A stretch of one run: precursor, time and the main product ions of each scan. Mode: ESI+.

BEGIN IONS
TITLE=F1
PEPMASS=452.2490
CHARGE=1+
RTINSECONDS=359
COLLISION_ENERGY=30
379.7306 62
352.3540 100
348.1057 75
293.3564 68
208.1442 72
133.0858 72
114.8954 59
89.0594 84
END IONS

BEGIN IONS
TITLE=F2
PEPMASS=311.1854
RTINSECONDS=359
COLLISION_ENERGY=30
183.2950 86
136.5378 85
103.6029 100
72.2523 88
END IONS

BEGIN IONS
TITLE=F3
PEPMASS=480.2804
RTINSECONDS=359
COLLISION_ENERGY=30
298.7204 95
217.0356 88
136.9824 93
57.9135 100
END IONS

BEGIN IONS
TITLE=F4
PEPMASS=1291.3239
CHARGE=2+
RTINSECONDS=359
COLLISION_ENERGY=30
2285.4612 13
1719.1357 12
1291.3265 100
1185.2501 13
1084.2123 15
1043.1903 13
851.5433 12
753.2149 11
663.8925 11
581.3845 14
568.3641 11
499.2983 16
467.3470 14
385.2712 11
367.2596 20
361.3304 10
298.2011 17
285.1816 21
284.1863 19
216.1231 37
202.1082 31
184.1697 20
END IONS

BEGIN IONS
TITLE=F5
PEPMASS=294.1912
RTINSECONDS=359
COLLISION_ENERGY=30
106.9995 100
89.6126 99
77.4252 92
END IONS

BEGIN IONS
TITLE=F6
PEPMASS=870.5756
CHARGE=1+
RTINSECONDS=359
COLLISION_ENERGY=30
184.0732 100
END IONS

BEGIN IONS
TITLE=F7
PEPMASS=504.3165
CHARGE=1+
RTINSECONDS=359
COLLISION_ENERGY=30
186.6626 51
133.2192 61
106.5229 50
88.1122 100
83.5144 57
59.0603 57
57.0800 44
56.2276 47
END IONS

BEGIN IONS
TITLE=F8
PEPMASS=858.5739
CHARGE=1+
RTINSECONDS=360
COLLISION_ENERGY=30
184.0732 100
102.1278 4
END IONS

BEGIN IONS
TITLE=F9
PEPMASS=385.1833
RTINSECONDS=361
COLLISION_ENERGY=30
112.0442 72
109.0648 90
97.0652 100
94.9366 67
88.1120 78
END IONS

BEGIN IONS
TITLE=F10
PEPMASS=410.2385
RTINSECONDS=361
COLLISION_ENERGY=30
328.3220 100
311.2953 74
294.7200 26
207.1101 27
62.0600 68
END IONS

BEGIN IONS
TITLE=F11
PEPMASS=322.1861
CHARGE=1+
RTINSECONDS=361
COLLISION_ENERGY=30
213.3850 87
166.0858 100
96.2469 91
69.0518 92
END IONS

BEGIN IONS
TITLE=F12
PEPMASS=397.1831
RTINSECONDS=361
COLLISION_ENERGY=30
164.1487 96
147.0589 93
140.1426 100
121.9244 86
END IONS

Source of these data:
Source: Caenorhabditis elegans
MS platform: Thermo Orbitrap ID-X Tribrid
Material: whole worms (day 1 adults)
Genotype: wild type
Time: day 1 adult
Medium: NGM plates with OP50, 51 mM NaCl
Method: positive mode lipidomics, C18
This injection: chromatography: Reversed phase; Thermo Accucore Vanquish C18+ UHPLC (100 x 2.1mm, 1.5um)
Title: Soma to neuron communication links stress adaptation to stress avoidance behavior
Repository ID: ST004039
